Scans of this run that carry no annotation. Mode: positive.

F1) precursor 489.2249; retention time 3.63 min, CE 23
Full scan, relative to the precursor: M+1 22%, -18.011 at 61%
Mass: 59.057,177.102,255.886,303.001,489.224
Rel. Int.: 8,7,9,7,100

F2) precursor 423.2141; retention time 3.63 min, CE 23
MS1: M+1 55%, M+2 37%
Mass: 68.060,224.124,244.763,336.282,372.107,387.268,423.213
Rel. Int.: 10,9,8,9,9,9,100

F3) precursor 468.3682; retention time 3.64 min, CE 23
Mass: 108.917,109.007,184.073,238.984,263.236,335.706,450.296,468.369
Rel. Int.: 14,13,100,16,15,17,16,18

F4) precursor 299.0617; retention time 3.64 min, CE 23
Mass: 56.997,84.973,87.865,134.108,156.125,299.063
Rel. Int.: 68,92,81,97,86,100

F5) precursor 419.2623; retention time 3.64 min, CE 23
Mass: 76.922,98.035,103.056,192.781,363.171
Rel. Int.: 77,85,86,76,100

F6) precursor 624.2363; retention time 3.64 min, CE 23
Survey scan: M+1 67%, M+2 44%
Mass: 68.412,206.174,216.193,243.699,295.102,348.487
Rel. Int.: 69,69,63,77,100,84

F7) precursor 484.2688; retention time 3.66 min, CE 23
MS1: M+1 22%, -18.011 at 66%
Mass: 52.952,175.882,208.153,324.933,416.225,484.274
Rel. Int.: 42,46,50,54,49,100

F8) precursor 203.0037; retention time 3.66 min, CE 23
Mass: 88.108,96.901,132.972,133.841,188.098,203.004
Rel. Int.: 20,17,16,16,19,100

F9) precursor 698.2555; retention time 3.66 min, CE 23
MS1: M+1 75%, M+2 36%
Mass: 96.059,122.009,130.929,155.838,176.193,178.985,221.086,239.096,295.102,295.808,300.287,359.369,369.122,392.237,428.477,436.185,436.367,492.038
Rel. Int.: 51,44,52,48,44,48,61,70,86,50,51,48,100,47,52,46,52,52

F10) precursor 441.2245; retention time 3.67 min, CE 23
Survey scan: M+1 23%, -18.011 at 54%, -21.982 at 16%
Mass: 54.032,104.117,211.857,441.225
Rel. Int.: 5,5,5,100

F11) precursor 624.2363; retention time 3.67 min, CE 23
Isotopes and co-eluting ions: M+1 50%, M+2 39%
Mass: 72.023,73.704,76.350,88.657,88.979,112.392,437.450
Rel. Int.: 93,89,96,81,97,100,100

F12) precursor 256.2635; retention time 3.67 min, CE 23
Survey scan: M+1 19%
Mass: 256.263
Rel. Int.: 100

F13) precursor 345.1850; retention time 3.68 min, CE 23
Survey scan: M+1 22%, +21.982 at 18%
Mass: 83.877,134.061,137.033,238.163
Rel. Int.: 100,87,98,90

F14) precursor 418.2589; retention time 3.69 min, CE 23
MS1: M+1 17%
Mass: 112.037,139.846,243.864,282.905,290.089,391.893
Rel. Int.: 100,90,89,100,89,90

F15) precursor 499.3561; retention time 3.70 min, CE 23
Mass: 82.923,136.021,159.002,184.073,193.986,272.175,327.147,330.022,349.996,499.357
Rel. Int.: 12,13,13,100,14,13,13,13,13,39

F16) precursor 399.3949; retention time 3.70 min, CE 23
Mass: 72.965,91.866,132.038,152.853,165.134,199.072,245.734,287.818,299.161
Rel. Int.: 75,79,78,85,81,91,86,81,100

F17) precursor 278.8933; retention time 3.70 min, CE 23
Mass: 54.919,63.085,80.045
Rel. Int.: 96,91,100

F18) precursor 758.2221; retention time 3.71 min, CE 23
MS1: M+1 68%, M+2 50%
Mass: 80.948,149.045,167.056,202.066,221.085,225.043,239.095,281.051,295.104,299.062,341.019,355.070,359.029,369.124,370.165,415.037,429.089,475.001,476.052,503.107,733.720
Rel. Int.: 7,7,12,6,12,8,19,31,6,100,11,44,26,8,4,35,67,5,4,55,4

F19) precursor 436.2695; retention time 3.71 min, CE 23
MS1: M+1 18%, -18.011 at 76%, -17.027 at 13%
Mass: 52.006,52.176,57.642,61.325,66.538,69.222,79.220,92.670,98.415,100.303,109.318,120.793,147.004,167.769,175.355,245.683,248.554,338.527,405.055
Rel. Int.: 92,97,87,84,85,85,88,96,88,93,84,88,92,95,85,100,98,87,93

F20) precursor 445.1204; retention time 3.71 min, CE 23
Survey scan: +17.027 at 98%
Mass: 66.098,68.884,136.164,254.134,359.030,377.991,405.791
Rel. Int.: 36,31,36,38,100,40,34

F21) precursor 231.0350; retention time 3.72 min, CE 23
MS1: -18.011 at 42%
Mass: 143.932,217.019,231.035
Rel. Int.: 32,98,100

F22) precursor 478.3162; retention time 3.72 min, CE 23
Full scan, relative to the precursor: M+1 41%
Mass: 107.894,132.982,273.233,320.959,444.276,459.748
Rel. Int.: 77,89,100,96,80,96

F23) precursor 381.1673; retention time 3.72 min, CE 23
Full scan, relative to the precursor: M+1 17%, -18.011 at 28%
Mass: 52.914,70.468,86.319,87.832,152.637,184.252,196.522,331.696,381.167
Rel. Int.: 7,6,8,7,9,7,8,7,100

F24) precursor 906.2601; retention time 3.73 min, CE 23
Mass: 113.967,212.106,316.154,427.232,589.566
Rel. Int.: 72,100,76,78,93

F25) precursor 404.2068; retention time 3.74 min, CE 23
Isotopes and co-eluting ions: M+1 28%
Mass: 70.038,72.088,128.132,277.988,340.665,364.895
Rel. Int.: 82,92,72,100,75,85

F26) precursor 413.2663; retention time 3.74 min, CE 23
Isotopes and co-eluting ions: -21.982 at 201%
Mass: 52.988,71.973,102.860,121.961,228.934,379.908,382.058,388.415,413.265
Rel. Int.: 16,17,17,16,18,19,20,19,100

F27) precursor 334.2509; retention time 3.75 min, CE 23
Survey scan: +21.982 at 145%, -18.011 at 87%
Mass: 59.000,69.022,107.040,139.925,150.005,200.937,204.027,210.853,254.887,304.843
Rel. Int.: 83,88,82,74,89,93,100,78,73,75

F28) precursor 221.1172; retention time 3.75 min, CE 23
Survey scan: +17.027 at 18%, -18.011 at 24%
Mass: 75.920,80.994,90.977,221.117
Rel. Int.: 7,7,19,100

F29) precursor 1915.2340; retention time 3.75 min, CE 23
Mass: 185.414,287.219,314.323,346.530,386.094,684.037,1209.637,1791.618
Rel. Int.: 88,84,92,83,96,84,87,100

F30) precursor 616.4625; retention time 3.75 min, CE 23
Mass: 128.124,133.085,148.862,202.066,211.836,294.822,364.892
Rel. Int.: 63,56,55,100,62,71,62

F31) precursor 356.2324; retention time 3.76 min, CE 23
Mass: 73.047,91.058,122.987,286.011,320.256
Rel. Int.: 48,40,24,60,100

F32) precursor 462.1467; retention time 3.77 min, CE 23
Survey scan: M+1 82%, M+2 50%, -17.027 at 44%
Mass: 96.970,161.229,298.588
Rel. Int.: 99,95,100

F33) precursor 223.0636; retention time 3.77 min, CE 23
Mass: 51.950,63.049,223.064
Rel. Int.: 11,12,100

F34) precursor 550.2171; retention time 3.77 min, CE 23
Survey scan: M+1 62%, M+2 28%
Mass: 126.136,134.841,157.050,213.906,311.843,314.779,356.285,376.831
Rel. Int.: 85,78,85,89,89,100,88,85

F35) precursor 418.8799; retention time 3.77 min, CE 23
Mass: 54.006,63.046,72.067,79.106,88.978,304.168,363.172
Rel. Int.: 81,79,70,90,85,100,97

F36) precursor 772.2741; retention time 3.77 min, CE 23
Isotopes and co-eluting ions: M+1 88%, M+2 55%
Mass: 84.094,88.978,95.964,97.006,113.051,116.043,147.901,162.138,169.831,359.178,371.181,377.075,679.133
Rel. Int.: 82,92,82,86,98,81,80,100,88,91,89,88,87

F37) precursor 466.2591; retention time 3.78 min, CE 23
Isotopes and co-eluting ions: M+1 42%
Mass: 133.064,202.066,377.822,429.482
Rel. Int.: 49,100,52,55

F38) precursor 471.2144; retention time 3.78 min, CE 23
Mass: 62.034,110.905,177.859,378.381,471.215
Rel. Int.: 22,25,24,25,100

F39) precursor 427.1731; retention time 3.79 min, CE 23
Mass: 73.181,77.902,95.320,121.724,132.813,380.378,427.173
Rel. Int.: 25,24,20,23,23,23,100

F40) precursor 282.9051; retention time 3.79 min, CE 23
Mass: 109.044,132.982,252.247
Rel. Int.: 95,90,100

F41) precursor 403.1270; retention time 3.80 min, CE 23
Mass: 88.978,131.145,262.970,276.986,317.831,325.081
Rel. Int.: 27,21,22,100,19,22

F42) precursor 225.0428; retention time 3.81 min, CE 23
Mass: 123.863,169.991,211.221,225.043
Rel. Int.: 23,26,26,100

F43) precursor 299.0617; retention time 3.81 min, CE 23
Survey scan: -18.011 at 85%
Mass: 51.931,71.062,78.026,78.929,120.126,183.097,204.775,299.061
Rel. Int.: 34,31,33,40,33,33,35,100

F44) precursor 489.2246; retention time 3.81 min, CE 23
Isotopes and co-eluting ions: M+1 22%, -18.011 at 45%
Mass: 70.944,91.028,95.945,153.811,400.987,489.225
Rel. Int.: 7,8,8,8,11,100

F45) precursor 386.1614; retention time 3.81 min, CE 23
Mass: 65.929,92.116,97.988,103.108,345.136,386.160
Rel. Int.: 10,11,10,12,23,100

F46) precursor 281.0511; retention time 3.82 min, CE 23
Mass: 56.948,80.058,88.978,116.128,118.107,137.861,143.029,163.079,174.860,245.227,246.097,263.237,264.240,281.051
Rel. Int.: 30,29,35,35,32,29,30,30,28,57,26,39,78,100

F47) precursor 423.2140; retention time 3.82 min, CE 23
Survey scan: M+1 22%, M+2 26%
Mass: 69.003,141.049,412.046,423.214
Rel. Int.: 6,6,7,100

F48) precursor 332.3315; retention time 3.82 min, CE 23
Mass: 75.091,79.906,164.036,250.151,289.357,332.331
Rel. Int.: 15,14,15,14,14,100

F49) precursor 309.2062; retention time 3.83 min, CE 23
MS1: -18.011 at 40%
Mass: 60.119,74.557,87.149,90.161,140.990,219.853
Rel. Int.: 84,100,79,78,84,86

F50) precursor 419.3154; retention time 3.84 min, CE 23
Mass: 113.030,329.720,363.171,390.714
Rel. Int.: 82,78,100,88

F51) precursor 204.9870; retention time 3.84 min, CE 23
Mass: 50.927,112.035,204.987
Rel. Int.: 11,9,100

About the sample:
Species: Homo sapiens
Instrument: Thermo Orbitrap Exploris 240
Study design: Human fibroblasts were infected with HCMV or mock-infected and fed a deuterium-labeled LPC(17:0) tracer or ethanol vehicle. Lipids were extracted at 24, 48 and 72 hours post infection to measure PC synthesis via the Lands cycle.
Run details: strain: HFF-hTERT fibroblasts; treatment: mock infection; time: 72 hours post infection; material: cultured fibroblast cells; chromatography: Reversed phase; Phenomenex Kinetex C18 (100 x 2.1mm,2.6um)
Data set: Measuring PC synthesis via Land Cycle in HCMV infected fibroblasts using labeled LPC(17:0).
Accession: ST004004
